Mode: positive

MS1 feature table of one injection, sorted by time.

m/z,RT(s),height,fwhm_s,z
158.967,82,2.9e1,18,-
157.017,82,1.5e1,3,-
228.053,82,6.1e0,3,-
304.982,82,4.7e0,4,-
128.956,83,2.1e1,17,-
281.969,83,4.1e0,3,-
322.587,84,8.2e0,7,-
406.143,84,7.1e0,2,-
147.084,84,6.1e0,7,-
352.962,84,3.0e0,2,-
113.965,85,2.2e1,4,-
114.973,85,1.0e1,4,-
175.027,85,9.2e0,5,-
117.930,85,4.1e0,2,-
134.043,86,1.2e1,4,-
102.092,87,6.2e0,4,-
202.952,87,6.1e0,3,-
329.933,88,1.6e1,5,-
322.596,89,2.3e1,5,-
544.144,89,2.9e1,3,-
187.110,89,1.5e1,6,-
175.027,90,3.3e1,4,-
147.031,90,3.2e1,4,-
643.180,90,1.7e1,5,-
116.076,90,1.2e1,4,-
147.073,90,6.1e0,9,-
112.008,90,5.1e0,4,-
157.978,90,4.1e0,6,-
263.958,91,2.0e1,3,-
346.129,92,2.0e1,3,-
130.016,92,9.1e0,4,-
115.963,92,7.1e0,8,-
113.964,92,1.9e1,4,-
130.966,92,1.3e1,4,-
166.073,92,1.1e1,4,-
128.955,93,2.1e1,8,-
104.108,93,1.1e1,4,-
133.069,93,5.1e0,3,-
256.135,93,3.2e1,7,-
202.958,93,9.1e0,2,-
197.919,93,3.0e0,3,-
130.051,95,3.0e1,6,-
186.961,95,1.5e1,5,-
143.035,96,8.1e0,6,-
127.041,96,6.1e0,2,-
170.082,96,2.6e1,2,-
228.975,97,3.5e1,3,-
292.139,97,1.4e1,5,-
147.040,97,1.0e1,3,-
118.948,97,2.0e0,6,-
128.044,97,2.0e0,4,-
156.977,97,6.9e0,6,-
139.009,98,1.0e1,7,-
257.076,98,2.0e0,5,-
114.976,99,1.1e1,4,-
135.946,99,4.1e0,2,-
114.971,100,5.1e0,4,-
203.050,100,2.0e0,4,-
149.960,101,5.1e0,8,-
146.940,101,3.0e0,3,-
121.068,101,1.4e1,4,-
115.042,102,5.1e0,6,-
111.014,102,4.1e0,6,-
182.087,104,2.0e1,7,-
114.967,104,7.1e0,5,-
157.999,104,5.1e0,5,-
101.964,104,3.0e0,3,-
117.938,104,1.4e1,4,-
391.041,104,6.1e0,5,-
118.947,104,3.0e0,5,-
321.980,104,2.0e0,3,-
163.943,105,4.1e0,5,-
322.593,106,3.1e1,14,-
159.969,106,9.1e0,4,-
130.969,106,2.4e1,15,-
115.967,106,3.0e0,3,-
323.095,107,2.1e1,5,-
190.079,108,6.1e0,3,-
221.055,108,3.0e0,4,-
643.181,108,3.2e1,15,-
568.146,108,7.1e0,4,-
139.960,108,5.1e0,6,-
794.066,109,5.1e0,6,-
143.957,109,2.1e1,4,-
158.007,109,9.1e0,5,-
474.902,109,2.0e0,4,-
128.958,110,2.4e1,6,-
157.045,110,6.1e0,7,-
115.046,110,4.1e0,6,-
238.983,110,3.0e0,4,-
140.966,110,3.1e0,5,-
344.614,110,2.0e0,5,-
318.986,111,3.0e0,4,-
153.068,111,2.1e0,6,-
538.140,112,2.6e1,4,-
124.054,112,9.1e0,5,-
616.158,112,8.1e0,3,-
115.964,112,5.1e0,5,-
666.081,112,3.6e1,3,-
119.050,112,2.9e1,3,-
